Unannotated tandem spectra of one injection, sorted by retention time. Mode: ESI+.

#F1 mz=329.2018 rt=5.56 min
|Peak m/z|Relative (%)|
|:---|:---|
|171.015|20|
|155.019|12|
|153.004|30|
|138.009|7|
|137.009|60|
|123.012|7|
|122.015|10|
|121.014|100|
|118.998|16|
|77.006|16|

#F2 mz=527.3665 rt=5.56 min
|Peak m/z|Relative (%)|
|:---|:---|
|525.337|100|
|525.275|22|
|365.175|11|
|329.193|22|
|289.202|10|
|289.171|12|
|261.150|16|
|221.154|10|
|199.109|10|
|121.015|11|

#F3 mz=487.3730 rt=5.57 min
|Peak m/z|Relative (%)|
|:---|:---|
|381.180|22|
|326.188|31|
|263.143|21|
|239.115|50|
|221.104|32|
|171.015|39|
|153.004|71|
|138.011|23|
|137.008|100|
|95.086|27|

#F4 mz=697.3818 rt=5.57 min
|Peak m/z|Relative (%)|
|:---|:---|
|409.177|86|
|397.241|26|
|391.165|61|
|383.258|86|
|381.243|59|
|381.182|33|
|337.236|38|
|335.220|100|
|333.206|21|
|321.236|20|

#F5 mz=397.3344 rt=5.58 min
|Peak m/z|Relative (%)|
|:---|:---|
|395.222|15|
|381.315|10|
|380.318|30|
|379.314|100|
|321.327|8|
|319.312|3|
|153.001|3|
|81.071|3|
|77.005|3|
|69.045|7|

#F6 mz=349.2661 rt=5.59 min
|Peak m/z|Relative (%)|
|:---|:---|
|221.101|10|
|205.108|16|
|171.015|32|
|155.019|12|
|153.004|45|
|137.009|61|
|122.015|18|
|121.014|100|
|118.999|20|
|77.006|15|

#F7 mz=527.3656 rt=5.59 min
|Peak m/z|Relative (%)|
|:---|:---|
|525.334|100|
|525.263|17|
|365.171|12|
|339.232|9|
|307.211|11|
|207.101|9|
|205.111|9|
|137.009|17|
|121.014|13|
|95.085|14|

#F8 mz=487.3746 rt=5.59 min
|Peak m/z|Relative (%)|
|:---|:---|
|469.349|20|
|467.336|21|
|326.185|27|
|239.115|20|
|221.100|20|
|171.015|22|
|159.084|17|
|153.005|65|
|137.009|100|
|121.014|27|

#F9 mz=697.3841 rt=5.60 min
|Peak m/z|Relative (%)|
|:---|:---|
|409.175|69|
|397.241|36|
|391.165|87|
|383.258|60|
|382.247|40|
|381.244|100|
|381.185|38|
|363.168|33|
|345.158|31|
|335.221|88|

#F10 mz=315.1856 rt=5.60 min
|Peak m/z|Relative (%)|
|:---|:---|
|279.234|29|
|153.005|24|
|137.010|97|
|132.964|24|
|121.014|61|
|118.997|34|
|95.086|26|
|95.050|100|
|81.071|54|
|69.071|27|

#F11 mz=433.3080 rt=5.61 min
|Peak m/z|Relative (%)|
|:---|:---|
|381.182|28|
|345.159|25|
|229.003|32|
|213.007|33|
|197.010|40|
|196.977|22|
|194.996|66|
|180.980|43|
|179.002|100|
|164.986|52|

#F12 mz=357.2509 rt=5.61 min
|Peak m/z|Relative (%)|
|:---|:---|
|341.211|25|
|340.230|30|
|339.230|94|
|323.241|31|
|157.068|22|
|153.005|23|
|137.009|43|
|121.015|37|
|81.071|21|
|77.006|100|

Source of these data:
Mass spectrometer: maXis
Sample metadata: run type: blank
Study: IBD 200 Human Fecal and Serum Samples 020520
